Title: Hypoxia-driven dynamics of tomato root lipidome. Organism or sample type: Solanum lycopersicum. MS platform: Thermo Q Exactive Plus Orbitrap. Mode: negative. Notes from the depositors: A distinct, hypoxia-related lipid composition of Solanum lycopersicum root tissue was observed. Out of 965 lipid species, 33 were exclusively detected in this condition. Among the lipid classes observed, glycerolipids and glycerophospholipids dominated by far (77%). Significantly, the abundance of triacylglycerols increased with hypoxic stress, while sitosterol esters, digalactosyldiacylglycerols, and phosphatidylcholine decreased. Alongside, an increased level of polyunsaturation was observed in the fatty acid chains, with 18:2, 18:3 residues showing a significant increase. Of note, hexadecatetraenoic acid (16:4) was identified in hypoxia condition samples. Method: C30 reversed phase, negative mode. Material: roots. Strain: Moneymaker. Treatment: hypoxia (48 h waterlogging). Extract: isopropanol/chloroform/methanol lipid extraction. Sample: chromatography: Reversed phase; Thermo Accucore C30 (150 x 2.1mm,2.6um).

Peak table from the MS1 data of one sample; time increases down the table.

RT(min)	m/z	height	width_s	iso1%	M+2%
1.14	311.1865	2.3e5	16	-	-
1.14	296.1503	2.0e5	11	-	-
1.14	346.2026	1.8e5	8	-	-
1.14	285.2072	1.8e5	14	-	-
1.14	413.1428	1.7e5	6	-	-
1.14	177.0913	1.1e5	6	-	-
1.14	339.2177	6.5e4	8	-	-
1.17	393.1920	5.0e5	10	-	-
1.17	795.2746	4.0e5	10	-	-
1.17	257.1758	3.6e5	10	-	-
1.17	343.2127	3.3e5	16	-	-
1.17	381.1531	3.3e5	13	-	-
1.17	231.1599	3.3e5	14	-	-
1.17	101.0593	2.9e5	17	-	-
1.17	325.1658	2.8e5	14	-	-
1.17	318.1921	2.7e5	6	-	-
1.17	207.1385	2.7e5	14	-	-
1.17	329.1972	2.6e5	11	-	-
1.17	224.0924	2.3e5	5	-	-
1.17	287.2229	2.2e5	10	-	-
1.17	435.2233	2.2e5	13	-	-
1.17	211.1334	2.1e5	17	-	-
1.17	193.0345	2.1e5	24	-	-
1.17	281.1759	2.1e5	16	-	-
1.17	495.2868	2.0e5	11	-	-
1.17	355.2128	1.3e5	16	-	-
1.17	301.2021	1.1e5	19	-	-
1.17	158.9093	8.7e4	24	-	-
1.19	660.3488	4.1e5	5	-	-
1.19	201.1489	4.0e5	10	-	-
1.19	242.0821	2.5e5	6	-	-
1.19	225.1491	2.3e5	10	-	-
1.19	313.2384	2.2e5	11	-	-
1.19	271.1914	2.1e5	8	-	-
1.19	283.1916	1.9e5	14	-	-
1.19	392.0934	1.8e5	8	-	-
1.19	341.1606	1.7e5	16	-	-
1.19	273.1709	1.7e5	16	-	-
1.19	367.0852	1.6e5	11	-	-
1.19	293.3411	1.6e5	6	-	-
1.19	236.0826	1.3e5	22	-	-
1.19	154.0623	1.3e5	10	-	-
1.19	303.1369	1.1e5	6	-	-
1.19	357.2280	1.1e5	10	-	-
1.19	191.1070	8.1e4	11	-	-
1.19	301.2384	6.3e4	14	-	-
1.22	447.2751	5.1e5	8	30	-
1.22	194.0815	4.9e5	10	-	-
1.22	172.8291	4.8e5	10	-	-
1.22	135.8935	3.5e5	11	-	-
1.22	312.7690	3.5e5	8	-	-
1.22	397.1479	3.3e5	14	-	-
1.22	319.1316	2.3e5	8	-	-
1.22	205.8391	2.2e5	8	-	-
1.22	539.3123	2.2e5	6	-	-
1.22	132.8989	1.9e5	10	-	-
1.22	153.8675	1.8e5	6	-	-
1.22	279.1800	1.8e5	5	-	-
1.22	414.0762	1.8e5	6	-	-
1.22	167.8332	1.7e5	6	-	-
1.22	412.0834	1.4e5	14	-	-
1.22	215.1647	1.4e5	33	-	-
1.22	428.0693	1.3e5	10	-	-
1.22	173.8681	1.2e5	10	-	-
1.22	511.0958	1.1e5	6	-	-
1.22	257.8190	8.9e4	6	-	-
1.22	299.2229	6.5e4	19	-	-
1.25	215.0839	4.6e5	8	-	-
1.25	278.0252	3.9e5	18	-	-
1.25	314.7659	2.7e5	6	-	-
1.25	217.0809	1.8e5	5	-	-
1.25	437.2811	1.3e5	5	-	-
1.25	137.8906	1.2e5	11	-	-
1.25	352.9929	1.2e5	11	-	-
1.25	243.0328	1.2e5	10	-	-
1.25	339.2329	1.2e5	22	-	-
1.25	350.9923	9.4e4	16	-	-
1.27	369.1532	2.8e5	19	-	-
1.27	174.8280	2.2e5	8	-	-
1.27	179.8914	2.0e5	10	-	-
1.27	132.8666	1.8e5	18	-	-
1.27	291.1370	1.7e5	5	-	-
1.27	322.7977	1.6e5	8	-	-
1.27	293.8698	1.4e5	8	-	-
1.27	134.8637	1.2e5	16	-	-
1.27	163.8964	1.2e5	10	-	-
1.27	129.8780	1.1e5	6	-	-
1.27	175.8652	9.1e4	6	-	-
1.27	277.8748	6.3e4	6	-	-
1.27	176.8251	6.2e4	6	-	-
1.30	115.9150	8.6e4	10	-	-
1.30	165.8935	7.8e4	8	-	-
1.30	181.8885	7.6e4	17	-	-
1.30	180.8613	7.5e4	13	-	-
1.30	267.0194	5.3e4	13	-	-
1.33	249.1494	2.3e5	25	-	-
1.33	430.1636	1.8e5	10	-	-
1.33	432.1609	6.6e4	13	-	-
1.33	312.1457	4.8e4	17	-	-
1.35	146.9224	5.0e5	30	-	-
1.35	334.1658	2.9e5	27	-	-
1.35	269.1759	2.7e5	22	-	-
1.35	509.1639	2.4e5	30	-	-
1.35	555.1537	1.8e5	30	29	-
1.35	293.1009	1.5e5	18	-	-
1.35	253.1808	7.2e4	26	-	-
1.35	539.1100	7.0e4	18	-	-
1.38	115.8784	1.1e5	30	-	-
1.38	262.0303	6.7e4	13	-	-
1.38	541.2953	5.4e4	11	-	-
1.43	179.0281	1.1e5	14	-	-
1.43	279.1633	6.6e4	33	-	-
1.43	163.0390	5.3e4	41	-	-
1.43	275.1689	5.1e4	8	-	-
1.46	115.9149	1.2e5	13	-	-
1.46	540.1177	9.5e4	27	-	-
1.46	119.0336	5.0e4	19	-	-
1.49	395.1713	1.4e5	30	-	-
1.49	350.0465	8.4e4	18	-	-
1.49	405.2130	6.2e4	19	-	-
1.49	413.0788	6.1e4	10	-	-
1.51	151.9878	1.4e5	279	-	-
1.51	414.0768	1.1e5	10	-	-
1.51	286.0515	1.1e5	11	-	-
1.51	158.9673	1.0e5	22	-	-
1.51	157.1224	8.7e4	18	-	-
1.51	293.1398	8.3e4	8	-	-
1.51	405.2762	7.5e4	24	-	-
1.51	442.1801	6.8e4	30	-	-
1.51	103.9298	5.8e4	105	-	-
1.54	148.9379	1.6e5	333	-	-
1.54	239.0669	1.5e5	22	-	-
1.54	258.0568	1.2e5	16	-	-
1.54	215.8455	1.2e5	30	-	-
1.54	305.0488	6.9e4	16	-	-
1.57	178.9769	1.3e5	35	-	-
1.57	195.9236	6.3e4	154	-	-
1.57	193.0377	5.6e4	22	-	-
1.59	584.3952	5.3e4	18	-	-
1.62	267.1965	8.7e4	21	-	-
1.62	152.9774	7.1e4	22	-	-
1.62	225.8969	5.5e4	40	-	-
1.62	241.1808	4.8e4	8	-	-
1.65	481.2022	1.1e5	10	-	-
1.65	150.9152	5.5e4	134	-	-
1.67	180.9726	3.4e5	104	-	-
1.67	206.9721	2.2e5	118	-	-
1.67	277.1446	1.4e5	24	-	-
1.67	154.9731	9.8e4	24	-	-
1.67	112.9801	7.6e4	11	-	-
1.67	100.9287	5.2e4	11	-	-
1.70	235.9258	3.4e5	304	-	-
1.70	271.0645	3.2e5	17	-	-
1.70	160.9344	2.9e5	40	-	-
1.70	139.0025	1.2e5	37	-	-
1.70	112.9977	1.1e5	18	-	-
1.70	207.1749	7.2e4	21	-	-
1.70	116.8870	6.8e4	16	-	-
1.70	541.1014	6.0e4	27	-	-
1.70	128.0340	5.3e4	35	-	-
1.73	342.8549	3.5e5	349	-	-
1.73	441.1768	3.1e5	30	-	-
1.73	117.9238	2.4e5	53	-	-
1.73	312.1723	2.2e5	35	-	-
1.73	196.9211	2.1e5	366	-	-
1.73	315.2541	1.6e5	27	24	-
1.73	312.9709	1.4e5	24	-	-
1.73	351.0907	1.3e5	22	-	-
1.73	158.9813	1.2e5	24	-	-
1.73	112.9883	1.1e5	51	-	-
1.73	314.8606	8.2e4	45	-	-
1.73	144.9586	7.8e4	29	-	-
1.73	206.8827	7.5e4	24	-	-
1.73	159.9381	6.5e4	54	-	-
1.73	171.1382	6.5e4	22	-	-
1.73	132.9274	6.1e4	57	-	-
1.73	108.9327	5.4e4	92	-	-
1.73	235.1608	4.8e4	18	-	-
1.75	130.9277	4.6e5	43	-	-
1.75	147.9200	3.9e5	503	-	-
1.75	562.3149	2.0e5	25	-	-
1.75	316.0619	1.9e5	19	25	-
1.75	299.1500	1.7e5	24	-	-
1.75	229.1806	9.5e4	32	-	-
1.75	150.9334	7.9e4	156	-	-
1.75	275.1688	5.6e4	13	-	-
1.75	132.9150	5.4e4	78	-	-
1.75	191.1070	4.9e4	27	-	-
1.78	121.0281	4.2e5	97	-	-
1.78	115.9150	1.9e5	34	-	-
1.78	144.9782	1.2e5	14	-	-
1.78	159.0390	1.1e5	35	-	-
1.78	116.9680	8.4e4	57	-	-
1.78	132.9718	5.4e4	42	-	-
1.78	263.1654	5.4e4	13	-	-
1.78	100.9446	5.2e4	46	-	-
1.81	221.1542	4.6e5	22	17	-
1.81	102.9305	2.2e5	73	-	-
1.81	115.9594	1.7e5	16	-	-
1.81	115.9227	1.7e5	30	-	-
